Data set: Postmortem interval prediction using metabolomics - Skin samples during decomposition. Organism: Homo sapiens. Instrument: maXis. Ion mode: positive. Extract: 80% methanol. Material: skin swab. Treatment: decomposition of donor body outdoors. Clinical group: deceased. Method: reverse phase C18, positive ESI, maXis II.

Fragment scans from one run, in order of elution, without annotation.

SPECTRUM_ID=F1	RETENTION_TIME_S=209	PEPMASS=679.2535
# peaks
93.071 (7)
133.085 (26)
177.111 (17)
283.176 (9)
327.194 (10)
337.046 (10)
337.100 (35)
365.134 (100)
366.130 (24)
677.362 (9)

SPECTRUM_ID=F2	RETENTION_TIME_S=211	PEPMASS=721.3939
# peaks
95.052 (35)
133.084 (92)
177.113 (100)
261.124 (27)
287.139 (36)
313.157 (34)
327.175 (27)
343.106 (30)
371.227 (48)
415.255 (44)

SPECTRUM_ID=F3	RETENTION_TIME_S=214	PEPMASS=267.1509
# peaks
113.054 (100)
123.127 (87)
207.103 (81)
209.087 (100)
209.119 (35)
227.128 (84)
261.093 (45)

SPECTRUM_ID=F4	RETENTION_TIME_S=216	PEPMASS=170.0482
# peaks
95.086 (10)
153.121 (8)
155.020 (11)
170.045 (100)

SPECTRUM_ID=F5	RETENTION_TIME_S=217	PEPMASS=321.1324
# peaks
105.031 (55)
126.110 (64)
170.044 (42)
180.999 (55)
181.108 (100)
208.134 (48)
280.941 (18)
303.211 (29)
319.117 (61)
319.148 (36)

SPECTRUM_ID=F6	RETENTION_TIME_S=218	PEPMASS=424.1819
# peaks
153.020 (21)
155.020 (8)
170.049 (100)
172.045 (19)
173.052 (10)
177.105 (18)
184.158 (25)
195.045 (17)
253.111 (41)
254.096 (19)

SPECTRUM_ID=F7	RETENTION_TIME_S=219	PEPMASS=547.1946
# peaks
170.052 (8)
184.157 (7)
233.052 (7)
233.069 (8)
254.109 (6)
336.175 (7)
337.050 (12)
337.107 (100)
338.106 (23)
507.212 (6)

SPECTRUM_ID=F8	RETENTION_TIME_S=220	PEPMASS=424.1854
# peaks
101.094 (21)
153.017 (14)
170.047 (100)
171.052 (26)
172.046 (54)
184.157 (35)
195.040 (14)
253.109 (53)
254.107 (26)
337.168 (15)

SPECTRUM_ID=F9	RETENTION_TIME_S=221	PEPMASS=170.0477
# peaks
107.083 (60)
111.072 (92)
125.087 (71)
128.023 (100)
153.018 (73)

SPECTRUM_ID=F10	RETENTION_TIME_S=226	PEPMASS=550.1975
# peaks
143.082 (36)
160.040 (28)
259.069 (12)
333.087 (19)
337.104 (36)
338.107 (17)
376.100 (11)
408.123 (100)
409.113 (16)
550.193 (35)

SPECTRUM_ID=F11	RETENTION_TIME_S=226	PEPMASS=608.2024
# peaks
143.083 (53)
160.038 (75)
201.061 (30)
259.073 (20)
333.089 (23)
338.115 (20)
376.114 (18)
466.132 (100)
467.040 (16)
467.126 (21)

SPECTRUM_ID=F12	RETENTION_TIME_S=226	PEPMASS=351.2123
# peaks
123.044 (6)
167.069 (5)
179.069 (6)
186.982 (5)
211.134 (6)
287.071 (6)
333.207 (4)
349.122 (6)
349.168 (16)
351.209 (100)

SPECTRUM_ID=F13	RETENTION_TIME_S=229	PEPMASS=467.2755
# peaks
133.071 (5)
139.055 (14)
192.071 (6)
261.112 (5)
347.155 (6)
357.174 (5)
449.270 (6)
465.242 (15)
465.276 (15)
467.274 (100)

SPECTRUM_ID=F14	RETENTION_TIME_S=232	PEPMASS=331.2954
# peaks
120.099 (9)
149.061 (100)
212.156 (9)
212.202 (90)
213.118 (10)
213.205 (18)
295.200 (9)
295.226 (9)
296.140 (8)
331.292 (72)

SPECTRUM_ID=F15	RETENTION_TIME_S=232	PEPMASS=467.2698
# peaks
97.105 (7)
139.049 (10)
211.136 (8)
239.076 (6)
255.157 (5)
327.160 (7)
364.186 (6)
449.223 (6)
449.265 (10)
467.272 (100)

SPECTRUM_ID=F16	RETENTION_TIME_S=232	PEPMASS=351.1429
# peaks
130.052 (38)
149.036 (29)
211.090 (28)
233.085 (31)
234.162 (38)
333.197 (28)
335.179 (33)
349.152 (71)
349.198 (43)
351.140 (100)

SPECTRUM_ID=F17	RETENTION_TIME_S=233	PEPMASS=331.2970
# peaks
105.031 (6)
144.135 (6)
149.031 (13)
149.060 (100)
149.097 (5)
212.199 (30)
213.208 (7)
259.157 (6)
267.046 (5)
331.299 (17)

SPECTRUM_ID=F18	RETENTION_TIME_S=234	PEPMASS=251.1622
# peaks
123.085 (6)
125.107 (21)
142.136 (14)
153.018 (9)
167.135 (9)
170.048 (100)
177.092 (8)
184.154 (28)
195.051 (6)
251.161 (42)

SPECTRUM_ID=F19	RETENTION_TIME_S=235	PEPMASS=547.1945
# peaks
135.079 (4)
233.042 (4)
233.079 (30)
284.087 (3)
313.198 (5)
335.238 (4)
337.033 (10)
337.100 (100)
338.110 (27)
406.055 (4)

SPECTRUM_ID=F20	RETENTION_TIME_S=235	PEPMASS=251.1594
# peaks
128.028 (7)
153.023 (23)
170.047 (100)
171.068 (9)
184.108 (13)
184.156 (19)
199.119 (7)
245.950 (7)
247.090 (10)
251.159 (31)

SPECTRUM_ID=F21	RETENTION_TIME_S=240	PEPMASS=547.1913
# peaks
83.054 (3)
233.074 (18)
335.047 (3)
337.105 (100)
338.107 (20)
339.166 (3)
365.156 (3)
508.246 (2)
511.317 (3)
545.278 (3)

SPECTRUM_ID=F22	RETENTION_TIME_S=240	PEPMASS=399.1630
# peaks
139.048 (15)
149.062 (100)
193.087 (31)
196.103 (17)
245.127 (16)
293.105 (18)
339.230 (18)
344.239 (16)
361.211 (16)
363.229 (18)

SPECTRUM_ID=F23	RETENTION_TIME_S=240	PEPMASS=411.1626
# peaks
149.103 (12)
159.950 (12)
247.087 (14)
305.138 (12)
307.130 (15)
351.148 (20)
359.255 (13)
375.260 (14)
409.242 (12)
411.160 (100)

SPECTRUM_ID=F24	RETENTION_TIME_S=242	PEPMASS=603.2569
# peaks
240.141 (2)
245.124 (2)
261.109 (25)
262.121 (4)
365.134 (100)
366.110 (6)
366.143 (17)
367.128 (2)
367.198 (2)
409.044 (2)

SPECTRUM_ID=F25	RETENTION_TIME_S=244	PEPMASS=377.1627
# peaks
105.033 (16)
160.992 (10)
191.060 (8)
197.013 (13)
215.016 (9)
249.111 (8)
258.102 (100)
267.113 (7)
295.084 (16)
313.097 (23)

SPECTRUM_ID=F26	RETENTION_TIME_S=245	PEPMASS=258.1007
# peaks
105.029 (91)
130.998 (23)
160.991 (30)
162.001 (26)
163.076 (100)
164.068 (38)
165.081 (25)
179.002 (23)
181.173 (29)
215.026 (53)

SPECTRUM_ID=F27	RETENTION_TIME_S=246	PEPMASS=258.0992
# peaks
105.031 (38)
163.072 (100)
164.048 (40)
164.087 (51)
195.139 (37)
197.013 (88)
214.983 (43)
215.021 (82)
240.138 (41)
258.101 (51)

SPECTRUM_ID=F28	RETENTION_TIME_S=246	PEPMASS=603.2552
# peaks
195.026 (2)
261.075 (6)
261.111 (24)
262.112 (6)
263.119 (2)
267.122 (2)
365.136 (100)
366.118 (8)
366.143 (13)
367.133 (6)

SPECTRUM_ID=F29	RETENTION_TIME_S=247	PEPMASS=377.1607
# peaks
160.995 (27)
197.010 (23)
197.086 (12)
215.020 (28)
237.048 (11)
258.101 (100)
259.108 (18)
277.072 (17)
295.088 (19)
313.096 (24)

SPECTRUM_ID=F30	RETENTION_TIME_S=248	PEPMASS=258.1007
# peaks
105.035 (42)
117.095 (34)
163.074 (79)
164.077 (57)
197.006 (44)
197.080 (16)
215.023 (100)
239.133 (16)
240.127 (49)
258.100 (93)

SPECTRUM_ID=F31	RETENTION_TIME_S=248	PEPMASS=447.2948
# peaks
163.077 (16)
191.054 (3)
211.088 (4)
212.093 (4)
239.119 (7)
239.154 (3)
262.106 (4)
298.123 (4)
416.269 (4)
447.291 (100)

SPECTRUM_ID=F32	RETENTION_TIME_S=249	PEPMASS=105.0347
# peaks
95.019 (6)
95.047 (6)
105.033 (100)

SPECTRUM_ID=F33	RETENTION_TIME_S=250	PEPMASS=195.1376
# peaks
91.047 (12)
93.072 (15)
96.086 (13)
99.085 (16)
107.089 (28)
111.076 (12)
133.101 (24)
149.133 (23)
159.114 (28)
195.141 (100)

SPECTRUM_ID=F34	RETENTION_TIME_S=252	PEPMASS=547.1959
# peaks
234.088 (12)
259.094 (9)
261.108 (9)
309.134 (9)
309.171 (7)
337.023 (15)
337.101 (100)
338.106 (27)
369.204 (10)
545.313 (11)

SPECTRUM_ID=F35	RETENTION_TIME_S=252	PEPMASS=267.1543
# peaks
105.036 (25)
107.085 (22)
127.112 (22)
163.147 (13)
197.084 (14)
221.016 (12)
248.204 (20)
249.155 (24)
249.185 (14)
267.157 (100)

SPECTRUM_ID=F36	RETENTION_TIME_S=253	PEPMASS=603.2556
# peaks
157.103 (4)
170.147 (5)
259.099 (8)
261.103 (25)
262.112 (6)
305.005 (4)
315.083 (4)
365.133 (100)
366.135 (15)
409.078 (7)

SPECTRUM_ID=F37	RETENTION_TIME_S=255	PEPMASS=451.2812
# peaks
139.051 (23)
173.088 (5)
185.079 (5)
233.057 (6)
261.119 (8)
295.236 (5)
433.219 (8)
433.278 (11)
449.260 (36)
451.278 (100)

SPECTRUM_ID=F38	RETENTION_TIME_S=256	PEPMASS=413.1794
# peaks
149.062 (100)
175.109 (21)
193.085 (46)
203.092 (66)
235.123 (28)
247.120 (26)
295.148 (24)
307.101 (23)
307.122 (23)
351.147 (20)

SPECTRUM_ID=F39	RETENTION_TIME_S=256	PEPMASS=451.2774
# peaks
93.038 (7)
139.052 (17)
203.067 (6)
225.150 (8)
261.097 (9)
265.157 (7)
267.141 (8)
287.049 (7)
449.234 (15)
451.278 (100)

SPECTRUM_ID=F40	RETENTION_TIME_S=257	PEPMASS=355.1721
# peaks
163.074 (12)
175.110 (30)
235.136 (100)
236.141 (14)
295.144 (18)
295.164 (13)
296.140 (15)
296.167 (22)
322.198 (12)
353.228 (22)

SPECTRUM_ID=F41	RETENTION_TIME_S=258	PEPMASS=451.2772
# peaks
139.051 (26)
166.053 (6)
211.062 (6)
245.137 (10)
247.086 (9)
350.236 (6)
415.198 (6)
415.250 (14)
449.262 (26)
451.280 (100)

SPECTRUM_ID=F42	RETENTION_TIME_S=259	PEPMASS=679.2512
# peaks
93.073 (7)
193.086 (6)
337.104 (62)
338.100 (10)
357.131 (7)
365.133 (100)
366.130 (15)
367.146 (7)
597.950 (5)
677.387 (7)

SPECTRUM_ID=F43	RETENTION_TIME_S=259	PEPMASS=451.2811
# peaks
139.048 (15)
234.061 (3)
240.114 (3)
253.073 (3)
407.283 (3)
433.195 (3)
433.256 (4)
449.233 (6)
449.297 (4)
451.276 (100)

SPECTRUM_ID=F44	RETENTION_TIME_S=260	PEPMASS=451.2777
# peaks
93.063 (3)
122.050 (3)
139.047 (11)
171.101 (3)
231.210 (5)
266.077 (3)
433.261 (5)
449.211 (6)
449.256 (5)
451.272 (100)

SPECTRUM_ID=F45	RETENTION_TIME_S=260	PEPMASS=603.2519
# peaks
87.045 (5)
109.061 (5)
233.079 (6)
261.109 (31)
262.101 (6)
272.179 (5)
337.112 (9)
365.076 (13)
365.135 (100)
366.139 (27)

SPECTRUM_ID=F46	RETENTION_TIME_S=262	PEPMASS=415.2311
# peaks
175.110 (43)
178.119 (19)
180.141 (20)
189.116 (38)
193.127 (26)
227.132 (21)
235.110 (25)
235.133 (38)
261.124 (27)
415.227 (100)

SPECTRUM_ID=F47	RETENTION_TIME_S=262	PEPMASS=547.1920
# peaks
105.039 (3)
133.099 (3)
171.099 (3)
233.069 (11)
249.145 (3)
295.073 (6)
331.062 (4)
337.104 (100)
338.099 (27)
545.309 (5)

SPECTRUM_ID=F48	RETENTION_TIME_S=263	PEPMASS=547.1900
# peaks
170.042 (5)
233.080 (11)
263.148 (5)
269.046 (5)
305.140 (5)
307.166 (5)
337.106 (100)
338.104 (24)
451.921 (5)
544.238 (6)

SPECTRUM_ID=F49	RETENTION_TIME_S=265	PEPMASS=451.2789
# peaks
97.065 (9)
139.047 (23)
163.074 (12)
239.134 (11)
431.238 (9)
433.260 (11)
449.118 (12)
449.182 (37)
449.262 (53)
451.277 (100)

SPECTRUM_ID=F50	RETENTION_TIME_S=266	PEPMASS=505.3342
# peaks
105.039 (2)
106.052 (2)
177.113 (3)
195.100 (2)
261.118 (3)
262.124 (3)
267.147 (2)
313.197 (2)
503.276 (2)
505.336 (100)

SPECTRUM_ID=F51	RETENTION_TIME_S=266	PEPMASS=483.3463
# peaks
117.090 (100)
170.115 (20)
175.132 (81)
233.074 (18)
233.170 (43)
251.183 (13)
251.207 (14)
261.102 (16)
291.211 (23)
336.159 (15)

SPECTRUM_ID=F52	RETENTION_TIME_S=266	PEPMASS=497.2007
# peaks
177.104 (10)
211.146 (7)
233.169 (6)
235.135 (6)
261.111 (100)
262.110 (11)
337.082 (7)
437.186 (7)
483.345 (15)
495.246 (6)

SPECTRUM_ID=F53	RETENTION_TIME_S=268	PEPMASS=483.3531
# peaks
115.079 (21)
117.084 (25)
150.063 (15)
167.032 (14)
175.134 (100)
233.077 (15)
233.179 (28)
234.180 (15)
261.111 (17)
481.263 (19)

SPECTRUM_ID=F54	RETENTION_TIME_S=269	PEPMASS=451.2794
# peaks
133.100 (5)
139.051 (7)
159.112 (5)
253.017 (7)
325.147 (5)
416.210 (5)
449.104 (8)
449.184 (48)
449.263 (26)
451.278 (100)

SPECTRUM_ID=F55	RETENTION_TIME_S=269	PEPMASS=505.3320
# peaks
87.046 (14)
94.968 (14)
151.120 (13)
174.042 (13)
233.066 (21)
262.155 (15)
265.105 (15)
335.031 (15)
503.265 (16)
505.331 (100)

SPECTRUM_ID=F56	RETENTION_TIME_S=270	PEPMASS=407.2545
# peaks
88.023 (2)
114.068 (4)
121.019 (2)
121.041 (3)
139.050 (14)
171.087 (2)
205.205 (5)
389.248 (4)
390.257 (3)
407.253 (100)

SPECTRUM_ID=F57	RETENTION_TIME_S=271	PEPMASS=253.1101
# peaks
88.971 (19)
115.078 (20)
153.021 (21)
167.127 (23)
170.050 (100)
172.051 (30)
177.102 (35)
184.158 (18)
195.135 (48)
196.090 (18)

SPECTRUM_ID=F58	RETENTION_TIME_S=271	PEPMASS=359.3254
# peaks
105.025 (7)
149.061 (12)
163.078 (36)
164.080 (8)
193.047 (7)
193.074 (8)
219.164 (5)
240.231 (100)
241.234 (19)
359.322 (70)

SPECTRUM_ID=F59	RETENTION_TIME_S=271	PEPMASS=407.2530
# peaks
139.033 (6)
139.053 (13)
139.092 (4)
163.080 (5)
239.063 (4)
287.104 (4)
289.140 (5)
339.218 (6)
357.234 (5)
407.252 (100)

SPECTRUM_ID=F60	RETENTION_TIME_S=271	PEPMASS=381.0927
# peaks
139.050 (13)
149.062 (9)
171.138 (8)
233.080 (23)
234.083 (11)
257.188 (8)
332.215 (8)
365.159 (8)
379.202 (11)
381.088 (100)

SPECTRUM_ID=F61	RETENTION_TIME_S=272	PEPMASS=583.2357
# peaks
281.167 (6)
321.185 (7)
337.112 (8)
341.204 (6)
343.154 (7)
403.159 (7)
404.180 (6)
463.190 (18)
523.208 (18)
583.238 (100)

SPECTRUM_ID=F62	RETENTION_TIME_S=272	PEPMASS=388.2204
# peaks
95.087 (57)
99.081 (58)
105.032 (67)
137.034 (72)
169.092 (100)
177.132 (60)
225.076 (63)
230.125 (57)
312.129 (71)
323.233 (69)

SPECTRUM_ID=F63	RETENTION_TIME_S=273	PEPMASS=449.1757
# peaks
104.995 (7)
163.078 (14)
233.077 (10)
286.191 (6)
333.083 (15)
334.092 (6)
365.233 (6)
427.106 (6)
447.188 (7)
449.175 (100)

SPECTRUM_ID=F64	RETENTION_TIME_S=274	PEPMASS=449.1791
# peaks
161.060 (6)
165.089 (8)
229.073 (10)
285.071 (6)
310.145 (7)
314.212 (5)
361.113 (6)
433.277 (12)
447.240 (7)
449.176 (100)

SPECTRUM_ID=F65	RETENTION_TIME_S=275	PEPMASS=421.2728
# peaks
139.055 (34)
140.055 (20)
149.052 (18)
194.100 (17)
201.116 (17)
240.236 (44)
261.108 (27)
284.159 (17)
419.260 (23)
421.270 (100)

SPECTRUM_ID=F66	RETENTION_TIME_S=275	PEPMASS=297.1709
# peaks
95.088 (21)
113.092 (16)
121.101 (21)
163.061 (26)
163.080 (100)
239.245 (21)
243.214 (23)
257.245 (20)
279.235 (46)
295.222 (17)

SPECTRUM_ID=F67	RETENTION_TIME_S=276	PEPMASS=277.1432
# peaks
95.087 (58)
133.064 (100)
143.115 (73)
178.083 (88)
181.095 (69)
185.994 (77)
191.087 (85)
213.128 (82)
223.117 (71)
224.114 (58)

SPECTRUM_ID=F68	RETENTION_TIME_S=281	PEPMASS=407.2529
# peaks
121.025 (2)
135.120 (2)
139.050 (21)
149.061 (3)
155.150 (3)
163.074 (3)
233.146 (3)
251.207 (3)
405.243 (2)
407.255 (100)

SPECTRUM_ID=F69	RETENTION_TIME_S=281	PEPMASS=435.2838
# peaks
97.066 (5)
121.029 (8)
138.998 (5)
139.048 (18)
163.080 (5)
233.079 (6)
245.151 (4)
336.187 (5)
433.265 (9)
435.282 (100)

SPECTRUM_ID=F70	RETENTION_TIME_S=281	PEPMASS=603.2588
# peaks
233.075 (12)
261.112 (45)
283.047 (6)
337.095 (11)
365.053 (7)
365.134 (100)
366.132 (15)
563.014 (5)
582.368 (5)
585.172 (5)

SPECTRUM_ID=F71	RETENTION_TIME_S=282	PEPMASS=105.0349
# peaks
105.034 (100)
105.070 (12)

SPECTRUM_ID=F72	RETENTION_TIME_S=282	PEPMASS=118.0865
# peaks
118.047 (13)
118.062 (8)
118.086 (100)
118.119 (10)

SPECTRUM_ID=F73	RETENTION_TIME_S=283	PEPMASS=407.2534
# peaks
96.086 (9)
114.070 (12)
121.043 (11)
135.045 (12)
139.053 (27)
199.097 (9)
209.061 (11)
293.027 (11)
405.214 (14)
407.250 (100)

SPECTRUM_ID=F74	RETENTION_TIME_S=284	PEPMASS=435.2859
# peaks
85.104 (53)
97.094 (61)
159.098 (47)
224.134 (54)
233.072 (100)
234.075 (60)
295.189 (45)
433.193 (64)
433.231 (61)
433.272 (61)

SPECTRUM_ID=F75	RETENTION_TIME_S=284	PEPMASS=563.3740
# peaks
228.094 (3)
233.089 (4)
261.118 (4)
325.193 (3)
337.096 (4)
353.095 (7)
353.156 (3)
355.095 (3)
561.370 (3)
563.378 (100)

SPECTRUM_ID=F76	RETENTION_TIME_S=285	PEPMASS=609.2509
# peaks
227.141 (14)
248.134 (7)
261.111 (19)
337.105 (17)
373.210 (7)
549.208 (16)
549.216 (18)
549.252 (12)
550.243 (11)
609.249 (100)

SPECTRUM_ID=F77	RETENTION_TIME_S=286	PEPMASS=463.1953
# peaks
139.080 (6)
233.083 (7)
245.123 (6)
261.112 (5)
262.067 (6)
265.076 (6)
309.863 (5)
336.077 (5)
461.181 (9)
463.193 (100)

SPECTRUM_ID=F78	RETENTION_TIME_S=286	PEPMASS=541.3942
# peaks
115.062 (20)
117.057 (26)
117.096 (100)
175.135 (65)
176.121 (29)
233.186 (34)
270.979 (22)
291.207 (20)
291.226 (22)
539.241 (21)

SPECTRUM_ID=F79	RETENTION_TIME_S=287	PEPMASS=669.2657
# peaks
169.104 (9)
249.128 (7)
291.109 (7)
337.091 (10)
353.223 (9)
369.170 (9)
549.228 (12)
550.230 (7)
609.240 (28)
669.268 (100)

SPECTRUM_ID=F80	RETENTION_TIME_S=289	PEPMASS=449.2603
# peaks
121.039 (17)
149.058 (10)
259.088 (9)
261.123 (9)
312.109 (11)
369.174 (9)
431.253 (24)
432.265 (14)
433.277 (9)
449.266 (100)

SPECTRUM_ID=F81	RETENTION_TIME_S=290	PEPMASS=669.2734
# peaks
337.103 (19)
353.103 (12)
353.191 (11)
353.211 (15)
353.238 (13)
355.240 (19)
549.227 (13)
609.269 (15)
667.260 (16)
669.270 (100)

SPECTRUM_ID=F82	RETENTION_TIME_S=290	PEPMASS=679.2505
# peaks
334.294 (4)
337.101 (49)
337.228 (3)
338.096 (5)
338.114 (5)
353.190 (3)
365.062 (5)
365.135 (100)
366.143 (23)
367.141 (3)

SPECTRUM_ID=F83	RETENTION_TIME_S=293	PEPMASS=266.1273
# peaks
98.987 (21)
109.101 (35)
146.037 (17)
163.070 (100)
173.076 (19)
210.049 (21)
220.127 (24)
224.077 (24)
231.140 (17)
243.052 (21)

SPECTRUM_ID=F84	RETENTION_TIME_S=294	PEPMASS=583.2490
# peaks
231.184 (10)
267.156 (22)
268.153 (10)
317.089 (13)
337.104 (100)
337.220 (18)
338.101 (11)
389.221 (16)
523.216 (10)
533.324 (12)

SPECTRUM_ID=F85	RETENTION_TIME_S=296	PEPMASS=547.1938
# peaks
114.105 (5)
233.076 (29)
261.120 (6)
309.170 (6)
335.210 (5)
336.084 (6)
336.982 (6)
337.101 (100)
337.237 (7)
338.118 (29)

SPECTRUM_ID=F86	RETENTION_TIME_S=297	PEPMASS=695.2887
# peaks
253.153 (8)
254.163 (8)
257.040 (8)
351.215 (11)
370.211 (8)
515.215 (8)
541.265 (9)
575.245 (11)
635.263 (18)
695.283 (100)

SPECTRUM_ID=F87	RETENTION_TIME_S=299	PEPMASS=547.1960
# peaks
161.070 (4)
163.036 (4)
183.121 (4)
233.075 (19)
234.077 (7)
282.309 (4)
334.126 (6)
335.094 (5)
337.103 (100)
338.102 (18)

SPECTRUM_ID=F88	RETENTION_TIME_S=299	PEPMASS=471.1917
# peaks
97.094 (8)
175.095 (8)
233.038 (10)
233.076 (40)
261.054 (12)
261.109 (100)
262.113 (27)
289.093 (11)
289.152 (12)
354.128 (9)

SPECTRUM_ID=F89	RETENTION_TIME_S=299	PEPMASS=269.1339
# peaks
93.069 (11)
95.076 (8)
109.105 (9)
111.080 (11)
167.100 (11)
207.174 (12)
211.082 (10)
229.219 (11)
267.159 (8)
269.132 (100)

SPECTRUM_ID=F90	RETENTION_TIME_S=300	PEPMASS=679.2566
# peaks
337.028 (4)
337.100 (51)
337.242 (4)
338.103 (13)
365.135 (100)
366.104 (7)
366.139 (36)
367.129 (5)
397.742 (4)
677.279 (4)

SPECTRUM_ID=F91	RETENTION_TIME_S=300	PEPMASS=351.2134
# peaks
101.054 (37)
160.986 (37)
171.058 (57)
193.086 (46)
251.165 (41)
277.211 (49)
303.115 (32)
320.157 (42)
349.192 (100)
349.280 (63)

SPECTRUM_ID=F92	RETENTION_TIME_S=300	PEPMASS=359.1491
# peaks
91.046 (7)
105.028 (7)
151.078 (7)
163.075 (100)
179.066 (16)
180.073 (7)
187.099 (8)
323.229 (8)
326.178 (7)
357.240 (10)

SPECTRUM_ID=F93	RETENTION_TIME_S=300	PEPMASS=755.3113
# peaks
334.295 (8)
515.217 (11)
575.249 (21)
635.265 (10)
636.217 (10)
636.260 (12)
695.285 (26)
696.305 (9)
711.925 (12)
755.304 (100)

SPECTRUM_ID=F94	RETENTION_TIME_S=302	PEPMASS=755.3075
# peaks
253.166 (9)
365.140 (9)
455.210 (10)
575.251 (9)
635.273 (7)
636.268 (7)
695.281 (18)
696.307 (17)
711.961 (7)
755.303 (100)

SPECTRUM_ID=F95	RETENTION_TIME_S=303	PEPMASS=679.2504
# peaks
243.092 (4)
337.103 (49)
337.234 (3)
338.108 (17)
363.179 (3)
365.049 (4)
365.135 (100)
365.196 (3)
366.138 (33)
367.142 (5)

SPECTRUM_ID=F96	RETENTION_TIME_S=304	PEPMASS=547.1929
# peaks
172.119 (7)
233.076 (25)
234.088 (5)
303.086 (5)
305.144 (9)
335.217 (7)
337.031 (10)
337.100 (100)
338.105 (32)
491.341 (5)

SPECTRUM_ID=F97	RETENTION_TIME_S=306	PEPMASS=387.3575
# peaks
120.050 (3)
120.098 (3)
160.989 (3)
163.075 (5)
207.061 (5)
268.264 (100)
269.217 (4)
269.263 (14)
385.310 (5)
387.356 (64)

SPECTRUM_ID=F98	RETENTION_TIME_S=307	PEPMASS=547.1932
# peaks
212.121 (4)
233.081 (16)
261.112 (7)
273.081 (4)
281.148 (4)
335.218 (9)
337.105 (100)
337.235 (5)
338.106 (17)
545.365 (4)

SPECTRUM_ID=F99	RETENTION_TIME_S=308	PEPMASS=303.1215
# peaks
99.018 (7)
123.111 (11)
153.126 (12)
165.125 (8)
221.116 (9)
242.085 (11)
256.116 (8)
273.202 (10)
285.228 (8)
303.124 (100)

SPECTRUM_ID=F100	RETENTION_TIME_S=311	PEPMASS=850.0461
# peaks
177.105 (10)
200.149 (10)
247.937 (10)
255.180 (9)
431.919 (10)
543.976 (10)
675.983 (17)
808.007 (100)
808.994 (25)
850.049 (54)

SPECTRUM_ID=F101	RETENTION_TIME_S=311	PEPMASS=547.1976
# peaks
233.084 (19)
275.159 (4)
329.116 (4)
335.221 (10)
337.027 (5)
337.105 (100)
338.103 (21)
405.194 (5)
539.695 (4)
545.366 (5)

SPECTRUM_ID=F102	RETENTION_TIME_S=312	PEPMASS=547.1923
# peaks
195.099 (4)
233.076 (23)
234.079 (6)
335.175 (4)
335.222 (4)
337.038 (6)
337.101 (100)
338.113 (14)
487.301 (6)
545.376 (5)

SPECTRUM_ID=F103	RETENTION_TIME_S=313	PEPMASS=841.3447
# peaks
221.136 (7)
245.148 (5)
541.246 (13)
542.244 (6)
721.240 (6)
721.303 (6)
781.290 (9)
781.336 (14)
782.348 (9)
841.342 (100)

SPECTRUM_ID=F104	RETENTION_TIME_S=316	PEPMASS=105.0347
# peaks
95.046 (12)
105.036 (100)

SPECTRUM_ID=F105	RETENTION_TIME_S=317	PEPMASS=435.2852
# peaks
121.041 (7)
139.050 (3)
163.071 (2)
279.228 (1)
417.270 (11)
418.226 (1)
418.274 (3)
419.341 (1)
433.254 (2)
435.285 (100)

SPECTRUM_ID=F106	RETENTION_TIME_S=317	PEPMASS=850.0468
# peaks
175.984 (6)
250.910 (8)
299.926 (7)
583.955 (6)
675.949 (8)
675.976 (9)
807.846 (5)
808.003 (100)
809.011 (15)
850.035 (33)

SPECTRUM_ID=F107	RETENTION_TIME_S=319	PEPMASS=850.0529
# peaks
245.942 (10)
319.926 (13)
359.917 (11)
431.942 (12)
583.965 (12)
675.983 (13)
807.906 (11)
808.001 (100)
809.008 (19)
850.047 (51)

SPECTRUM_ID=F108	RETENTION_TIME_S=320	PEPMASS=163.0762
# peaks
91.054 (4)
105.034 (38)
113.018 (1)
163.078 (100)

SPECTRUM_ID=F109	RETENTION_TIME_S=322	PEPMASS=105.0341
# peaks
105.035 (100)
105.068 (15)
105.518 (4)

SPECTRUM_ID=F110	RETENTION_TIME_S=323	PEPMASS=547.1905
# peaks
175.106 (5)
233.076 (26)
335.222 (8)
336.232 (5)
337.101 (100)
337.237 (7)
338.104 (16)
339.087 (4)
545.177 (4)
545.327 (5)

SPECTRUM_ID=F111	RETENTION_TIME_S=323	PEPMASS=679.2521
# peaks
335.222 (4)
337.103 (54)
338.110 (11)
362.322 (4)
363.114 (3)
365.037 (3)
365.134 (100)
366.139 (27)
367.133 (7)
439.175 (3)

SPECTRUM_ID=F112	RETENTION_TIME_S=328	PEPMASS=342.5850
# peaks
105.035 (100)
149.059 (66)
150.067 (21)
163.075 (60)
238.996 (9)
265.014 (8)
282.991 (11)
283.028 (61)
284.020 (7)
285.029 (8)

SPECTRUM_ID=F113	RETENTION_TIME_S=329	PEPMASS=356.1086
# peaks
105.010 (7)
105.034 (33)
106.043 (5)
149.059 (100)
161.001 (6)
285.052 (8)
294.075 (8)
311.082 (19)
319.236 (7)
337.240 (5)

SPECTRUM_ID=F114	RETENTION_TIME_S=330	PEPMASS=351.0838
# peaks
105.040 (14)
106.026 (8)
107.088 (10)
149.059 (68)
150.066 (23)
151.041 (9)
197.132 (9)
349.170 (8)
349.204 (18)
351.084 (100)

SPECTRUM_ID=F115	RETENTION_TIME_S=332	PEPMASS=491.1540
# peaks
83.017 (45)
104.998 (40)
105.028 (39)
149.061 (41)
160.989 (50)
267.058 (51)
285.065 (42)
334.087 (100)
371.074 (84)
475.091 (61)

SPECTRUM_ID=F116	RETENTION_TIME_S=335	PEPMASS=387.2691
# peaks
163.069 (6)
200.182 (6)
201.146 (6)
259.111 (6)
261.215 (5)
285.058 (6)
309.205 (7)
339.194 (7)
385.284 (6)
387.274 (100)

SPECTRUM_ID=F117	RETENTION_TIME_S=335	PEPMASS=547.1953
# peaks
184.075 (5)
233.075 (15)
234.082 (5)
337.104 (100)
337.228 (5)
338.049 (3)
338.109 (24)
339.252 (5)
545.172 (5)
545.356 (3)

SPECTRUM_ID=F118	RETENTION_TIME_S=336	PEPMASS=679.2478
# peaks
233.080 (8)
337.043 (5)
337.105 (57)
337.238 (7)
338.102 (9)
353.101 (17)
365.136 (100)
365.227 (8)
366.139 (20)
367.210 (6)
